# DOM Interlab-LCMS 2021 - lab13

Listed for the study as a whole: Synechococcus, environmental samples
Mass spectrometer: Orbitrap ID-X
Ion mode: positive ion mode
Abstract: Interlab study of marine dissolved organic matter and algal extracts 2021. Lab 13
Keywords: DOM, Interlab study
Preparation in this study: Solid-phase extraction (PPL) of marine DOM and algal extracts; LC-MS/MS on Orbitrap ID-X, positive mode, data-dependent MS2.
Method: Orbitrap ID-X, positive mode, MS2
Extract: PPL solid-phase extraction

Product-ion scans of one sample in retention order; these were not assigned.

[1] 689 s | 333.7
strong (>30%): 188.3 206.4 238.4 333.7
medium (5-30%): 81.2 91.1 92.1 101.2 121.2 187.3 205.4 237.4 241.5 284.5

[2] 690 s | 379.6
strong (>30%): 379.6 379.8
medium (5-30%): 72.2 173.5 210.4 269.4 271.4 287.4 319.5 329.5 331.5 347.5 361.6 379.6

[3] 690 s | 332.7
strong (>30%): 91.1 187.3 205.4 237.4 332.7
medium (5-30%): 81.2 95.2 109.2 121.2 189.4 206.4 238.4 240.5 283.5

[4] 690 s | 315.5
strong (>30%): 81.2 95.2 187.3 205.4 237.4
medium (5-30%): 67.1 107.2 109.2 121.2 145.2 189.4 233.4 251.4 267.5

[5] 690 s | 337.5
strong (>30%): 113.2 305.5 337.5
medium (5-30%): 85.1 95.1 179.3 193.3 259.4 287.4 306.5 337.6
weak (<5%): 95.2 175.2 288.5

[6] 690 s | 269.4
strong (>30%): 83.1 111.2 181.3 209.4 237.4 255.4
medium (5-30%): 81.2 93.2 95.2 107.2 121.2 163.3 173.3 219.4

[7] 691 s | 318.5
strong (>30%): 255.4
medium (5-30%): 111.2 163.3 181.3 209.4 237.4 256.4 269.4
weak (<5%): 81.2 95.2 121.2 173.3 191.3 219.4

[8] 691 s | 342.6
strong (>30%): 149.2 229.4 247.4 275.4 279.5 293.5 325.5
medium (5-30%): 191.3 201.4 257.4 276.4 280.5 294.5 311.5

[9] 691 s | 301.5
strong (>30%): 111.2 181.3 237.4 255.4
medium (5-30%): 81.2 83.1 95.2 107.2 121.2 163.3 173.3 191.3 209.4 219.4

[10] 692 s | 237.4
strong (>30%): 67.1 81.2 83.1 93.2 95.2 111.2 121.2 181.3 237.4
medium (5-30%): 69.1 107.2 109.2 131.2 187.3

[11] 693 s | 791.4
strong (>30%): 117.2 175.3 233.4 791.4
medium (5-30%): 115.2 118.2 173.5 173.5 234.4 291.5 342.6 349.6 407.7 775.3

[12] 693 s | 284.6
strong (>30%): 235.4 284.6
medium (5-30%): 60.1 95.2 109.2 133.2 189.4 199.3 207.4 217.4 253.4 271.5
weak (<5%): 93.2 107.2

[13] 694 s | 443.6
strong (>30%): 443.6 443.7
medium (5-30%): 81.2 93.2 109.2 119.2 121.2 123.2 133.2 137.2 345.5 377.6 395.6 411.6

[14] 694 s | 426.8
strong (>30%): 71.2 89.1 133.2 409.7
medium (5-30%): 69.1 85.2 107.2 109.2 173.5 177.3 215.4 283.5 377.6 410.7

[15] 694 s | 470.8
strong (>30%): 89.1 133.2 173.5 453.8
medium (5-30%): 71.2 85.2 107.2 109.2 207.3 327.5 435.8 454.8 470.7 470.9

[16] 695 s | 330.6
strong (>30%): 81.2 95.2 109.2 121.2 123.2 135.3 139.2 217.4 235.4 263.5 281.5 330.6
medium (5-30%): 107.2 313.5

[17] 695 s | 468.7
strong (>30%): 89.1 109.2 109.2 133.2 173.5 207.3 225.4 239.4 421.6 435.8 453.8
medium (5-30%): 71.2 81.2 133.2

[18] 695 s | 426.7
strong (>30%): 71.2 89.1 133.2 409.7
medium (5-30%): 85.2 109.2 177.3 283.5 345.5 359.5 377.6 385.6 391.6 426.8

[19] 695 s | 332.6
strong (>30%): 188.3 206.4 238.4 284.5
medium (5-30%): 81.2 95.2 115.2 121.2 187.3 189.3 203.3 208.4 237.4 252.4

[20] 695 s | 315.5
strong (>30%): 81.2 95.2 121.2 187.3 205.4 237.4 239.4 267.5
medium (5-30%): 67.1 109.2 189.4 233.4 251.4 315.5

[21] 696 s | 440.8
strong (>30%): 115.2 117.2 173.3 423.8
medium (5-30%): 89.1 107.2 109.2 123.2 137.2 155.3 231.4 340.6 391.6 424.8

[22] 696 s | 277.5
strong (>30%): 57.1 71.2 89.1 151.2 245.4
medium (5-30%): 85.2 130.2 133.2 157.3 171.3 199.3 277.4 277.5 277.5

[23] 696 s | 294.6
strong (>30%): 71.2 89.1 151.2 277.5
medium (5-30%): 57.1 85.2 95.2 109.2 133.2 149.3 235.4 262.4 263.4 277.5

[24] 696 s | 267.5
strong (>30%): 95.2 235.4 267.5
medium (5-30%): 57.1 81.2 93.2 107.2 109.2 119.2 121.2 133.2 189.4 207.4 239.4

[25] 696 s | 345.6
strong (>30%): 69.1 81.2 85.2 93.2 95.2 113.2 121.2 139.2 147.3 165.3 277.5 295.5 309.5 345.5

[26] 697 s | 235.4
strong (>30%): 133.2 189.4 235.4
medium (5-30%): 81.2 91.1 95.2 119.2 123.2 137.2 147.3 151.3 199.3 207.4 217.4

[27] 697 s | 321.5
strong (>30%): 89.1 289.5 321.5
medium (5-30%): 71.2 85.2 121.2 133.2 133.2 191.3 195.3 219.4 261.4 271.4 321.6

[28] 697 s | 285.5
strong (>30%): 235.4
medium (5-30%): 95.2 109.2 119.2 123.2 133.2 151.3 189.4 207.4 217.4 253.4 267.5 271.5
weak (<5%): 147.3

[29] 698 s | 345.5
strong (>30%): 81.2 85.2 95.2 113.2 121.2 133.2 139.2 147.3 185.3 277.5 295.5 309.5 345.5 345.7

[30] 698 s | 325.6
strong (>30%): 209.3 237.3
medium (5-30%): 83.2 123.2 153.2 163.3 189.3 210.3 238.4 269.4 275.4 275.5 293.5 293.5

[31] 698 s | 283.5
strong (>30%): 57.1 71.2 81.2 95.2 107.2 109.2 121.2 123.2 153.2 163.3 205.4 233.4 251.4 283.5

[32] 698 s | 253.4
strong (>30%): 179.3 235.4
medium (5-30%): 81.2 95.2 109.2 119.2 123.2 133.2 151.3 189.4 193.4 207.4 221.4 253.4

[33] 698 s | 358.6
strong (>30%): 173.5 203.3 291.5 309.5 358.7
medium (5-30%): 83.2 95.2 111.2 116.2 125.2 135.3 139.2 189.3 273.5

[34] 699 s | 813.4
strong (>30%): 313.6 314.6 553.1
medium (5-30%): 95.2 123.2 173.5 173.5 239.5 315.6 539.8 540.8 541.8 552.1 554.1

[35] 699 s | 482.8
strong (>30%): 89.1 95.2 107.2 121.2 133.2 173.5 184.3 283.5 401.6 433.7 447.7 447.7 465.7 482.8

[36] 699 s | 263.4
strong (>30%): 93.2 235.4 263.4 263.5
medium (5-30%): 81.2 95.2 107.2 109.2 119.2 121.2 133.2 147.3 189.4 231.4

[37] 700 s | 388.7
strong (>30%): 289.5 307.5 321.5
medium (5-30%): 139.2 173.5 251.4 261.4 279.5 290.5 308.5 322.5 339.6 347.5 388.7

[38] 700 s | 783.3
strong (>30%): 621.1 622.1 783.3
medium (5-30%): 173.5 290.5 308.5 313.6 382.6
weak (<5%): 87.0 173.5 291.5 309.5 314.6 364.6

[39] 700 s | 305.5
strong (>30%): 95.2 123.2 245.4 273.4 287.5 305.5 305.5
medium (5-30%): 119.2 135.2 161.3 171.3 273.5 277.5 287.4

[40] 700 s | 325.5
strong (>30%): 209.3 237.3
medium (5-30%): 111.2 153.2 191.3 210.3 238.4 269.4 293.5 325.5
weak (<5%): 173.5 181.2 284.5 293.5

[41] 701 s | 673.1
strong (>30%): 313.6 331.6
medium (5-30%): 81.2 85.1 95.2 109.2 145.2 173.5 239.5 257.5 314.6 332.6
weak (<5%): 83.2 97.1

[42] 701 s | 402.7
strong (>30%): 275.5 321.5 353.6
medium (5-30%): 109.2 111.2 121.2 135.3 193.3 257.4 276.5 289.5 303.5 322.5 354.6

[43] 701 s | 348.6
strong (>30%): 69.1 111.2 125.2 125.2 129.2 143.2 157.2 175.3 189.3 203.3
medium (5-30%): 83.2 97.2 307.5 317.5

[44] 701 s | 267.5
strong (>30%): 189.4 235.4 267.5
medium (5-30%): 57.1 81.2 95.2 107.2 119.2 133.2 137.2 207.4 217.4 239.4 249.4

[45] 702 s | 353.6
strong (>30%): 121.2 271.4 289.5 303.5 321.5 353.5 353.6
medium (5-30%): 81.2 95.2 123.2 133.2 135.3 261.4 277.5

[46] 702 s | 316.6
strong (>30%): 267.5
medium (5-30%): 81.2 95.2 107.2 109.2 181.3 182.3 203.4 239.4 249.4 252.4 268.5 270.4 285.4

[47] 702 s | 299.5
strong (>30%): 250.4 268.5 283.5
medium (5-30%): 69.1 81.2 93.2 95.2 109.2 121.2 173.5 226.4 251.4 268.5 269.4

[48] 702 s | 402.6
strong (>30%): 275.5 303.5 321.5 335.6 353.6 402.7
medium (5-30%): 95.2 121.2 135.3 257.4 276.5 285.5 304.5 322.5

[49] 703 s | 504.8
strong (>30%): 504.9
medium (5-30%): 95.2 109.2 123.2 133.2 153.2 437.7 455.7 455.7 469.7 487.7 487.8 504.8 504.8

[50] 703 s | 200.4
strong (>30%): 200.4
medium (5-30%): 57.1 88.2 102.2 118.1 138.1 159.1 173.5 200.3
weak (<5%): 56.0 71.2 74.1 95.2 200.4

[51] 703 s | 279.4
strong (>30%): 219.3 279.4
medium (5-30%): 95.2 149.2 179.3 201.2 247.4 279.5 279.5
weak (<5%): 81.2 109.2 163.3 219.4 219.4

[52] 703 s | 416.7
strong (>30%): 81.2 95.2 101.2 107.2 109.2 111.2 121.2 129.2 183.3 201.3 337.5 369.6 369.6 401.6

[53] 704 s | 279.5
strong (>30%): 219.3 279.4
medium (5-30%): 81.2 95.2 107.2 109.2 121.2 149.2 179.3 201.2 219.4 247.4 279.5 279.5

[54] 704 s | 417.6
strong (>30%): 136.2 201.3 417.6 417.6 417.8
medium (5-30%): 81.2 109.2 129.2 137.3 337.5 369.6 385.6 401.6 417.7

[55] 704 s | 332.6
strong (>30%): 269.4
medium (5-30%): 121.2 181.3 223.4 251.4 270.4 283.5
weak (<5%): 113.2 163.3 187.3 195.4 215.4 233.4 255.4

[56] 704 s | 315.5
strong (>30%): 181.3 251.4 267.5 269.4
medium (5-30%): 81.2 95.2 97.2 109.2 113.2 121.2 163.3 223.4 233.4 249.4

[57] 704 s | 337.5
strong (>30%): 337.5
medium (5-30%): 95.2 107.2 121.2 133.2 277.5 287.5 305.5 305.5 337.6
weak (<5%): 81.2 119.2 147.3 319.5

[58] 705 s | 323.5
strong (>30%): 263.4 291.4 291.5
medium (5-30%): 109.2 137.2 165.3 207.3 249.4 264.4 273.5 283.5 292.5 323.5 323.5

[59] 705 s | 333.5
strong (>30%): 252.4 270.4 284.5
medium (5-30%): 95.2 165.2 173.5 181.3 182.3 224.4 269.4 273.5 301.5 333.5 333.7

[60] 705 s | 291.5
strong (>30%): 57.1 71.2 85.2 89.1 193.3 263.4 273.5 291.5 291.5
medium (5-30%): 81.2 107.2 165.3 259.4 291.4

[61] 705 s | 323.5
strong (>30%): 263.4 283.5 291.4 291.5 323.5
medium (5-30%): 95.2 109.2 123.2 165.3 209.4 249.4 264.4 273.5 292.5

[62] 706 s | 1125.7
strong (>30%): 173.5 173.5
medium (5-30%): 107.7 125.1 173.5 204.2 227.1 293.5 294.6 423.0 467.7 724.6 1065.7 1073.6

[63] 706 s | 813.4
strong (>30%): 313.6 552.1
medium (5-30%): 173.5 239.5 314.6 539.8 540.8 553.1
weak (<5%): 95.2 109.2 191.2 331.6 453.8 465.7

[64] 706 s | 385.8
strong (>30%): 324.6
medium (5-30%): 95.2 109.2 303.5 319.5 325.7 337.5 385.6 385.8
weak (<5%): 81.2 121.2 305.5 337.6 351.6

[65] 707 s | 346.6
strong (>30%): 69.1 111.2 115.2 129.2 129.2 139.2 143.2 161.2 171.3 207.3 299.5 307.5 317.5
medium (5-30%): 239.4

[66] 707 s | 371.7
strong (>30%): 69.1 81.2 83.2 95.2 97.2 109.2 123.2 277.5 305.5 323.5 326.7 331.5 371.6
medium (5-30%): 371.8

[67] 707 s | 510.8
strong (>30%): 299.5
medium (5-30%): 89.1 95.2 107.2 109.2 121.2 123.2 133.2 163.2 211.4 461.7 475.7 493.8 510.8

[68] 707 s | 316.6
strong (>30%): 267.5
medium (5-30%): 81.2 85.1 95.2 121.2 137.2 203.4 221.4 239.4 249.4 257.4 268.5 281.5 316.6

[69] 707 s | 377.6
strong (>30%): 69.1 95.2 109.2 377.6
medium (5-30%): 81.2 83.2 97.2 119.2 133.2 173.5 345.5 377.6 377.6 377.8

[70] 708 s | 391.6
strong (>30%): 149.2 391.6 391.6
medium (5-30%): 81.2 95.2 109.2 119.2 133.2 271.4 299.5 331.5 343.5 359.5 359.6

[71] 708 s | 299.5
strong (>30%): 81.2 221.4 249.4 267.5
medium (5-30%): 69.1 71.2 95.2 99.2 109.2 133.2 137.2 147.3 151.3 203.4

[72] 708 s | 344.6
strong (>30%): 97.2 109.2 125.2 203.3 277.5 344.7
medium (5-30%): 81.2 95.2 107.2 121.2 127.2 267.4 309.5 313.5

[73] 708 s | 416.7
strong (>30%): 107.2 109.2 111.2 125.2 179.3 203.3 289.5 331.6 335.6 363.6 367.6 367.6 385.6 399.6

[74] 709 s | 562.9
strong (>30%): 280.4 562.9
medium (5-30%): 109.2 133.2 136.2 173.5 188.2 220.3 248.3 281.4 470.7 513.8 527.8 562.8

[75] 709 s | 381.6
strong (>30%): 381.6
medium (5-30%): 177.3 381.6
weak (<5%): 69.1 81.2 95.2 107.2 109.2 119.2 133.2 271.4 313.5 331.6 333.5

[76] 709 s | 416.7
strong (>30%): 109.2 111.2 121.2 125.2 135.3 179.3 203.3 289.5 331.6 335.6 349.6 367.6 367.6 385.6

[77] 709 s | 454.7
strong (>30%): 81.2 95.2 107.2 109.2 123.2 127.2 133.2 133.2 135.3 173.5 239.4 277.4 405.6 419.7

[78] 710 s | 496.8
strong (>30%): 81.2 89.1 95.2 107.2 109.2 119.2 133.2 197.4 283.5 443.8 447.7 447.7 461.7 496.8

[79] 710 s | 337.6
strong (>30%): 273.5
medium (5-30%): 119.2 133.2 161.3 245.4 274.5 305.5
weak (<5%): 105.2 143.2 145.2 175.3 255.4 337.5 337.6

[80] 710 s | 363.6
strong (>30%): 69.1 81.2 83.2 95.2 97.2 109.2 133.2 135.3 137.2 217.4 235.4 299.6 363.6 363.6

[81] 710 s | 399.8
strong (>30%): 296.6
medium (5-30%): 95.2 297.6 351.6 359.6 399.6
weak (<5%): 81.2 109.2 119.2 123.2 133.2 179.3 333.6 399.6

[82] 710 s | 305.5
strong (>30%): 119.2 273.5
medium (5-30%): 105.2 133.2 143.2 161.3 171.3 173.5 245.4 255.4 274.5 305.5 305.5 305.6

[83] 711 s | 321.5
strong (>30%): 289.5 303.5 321.5
medium (5-30%): 81.2 95.2 107.2 109.2 123.2 149.3 219.4 247.4 261.4 271.4 321.6

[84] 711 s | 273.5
strong (>30%): 119.2 273.5
medium (5-30%): 91.1 95.2 105.2 131.2 133.2 161.3 171.3 213.3 213.4 245.4 255.4 273.4

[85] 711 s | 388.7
strong (>30%): 279.5 289.5 321.5
medium (5-30%): 95.1 247.4 261.4 265.4 280.5 290.5 307.5 322.5 339.6 353.6
weak (<5%): 357.6

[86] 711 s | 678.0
strong (>30%): 678.0
medium (5-30%): 515.8
weak (<5%): 173.5 516.8 678.2

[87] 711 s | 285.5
strong (>30%): 69.1 109.2 133.2 189.4 207.4 221.4 235.4 253.4 271.5
medium (5-30%): 93.2 95.2 97.2 119.2 137.2

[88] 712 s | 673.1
strong (>30%): 313.6 331.6
medium (5-30%): 85.1 91.1 95.2 145.2 163.2 239.5 314.6 332.6
weak (<5%): 81.2 97.1 109.2 127.2

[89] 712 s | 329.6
strong (>30%): 67.1 81.2 95.2 109.2 121.2 135.3 201.4 219.4 251.4
medium (5-30%): 123.2 137.2 139.2 247.4 265.4

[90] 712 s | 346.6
strong (>30%): 201.4 219.4 251.4
medium (5-30%): 81.2 95.2 109.2 121.2 135.3 221.4 247.4 252.5 253.5 265.4 297.5

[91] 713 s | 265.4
strong (>30%): 67.1 81.2 93.2 95.2 107.2 109.2 121.2 139.2 153.2 233.4 247.4 265.4 265.5
medium (5-30%): 205.4
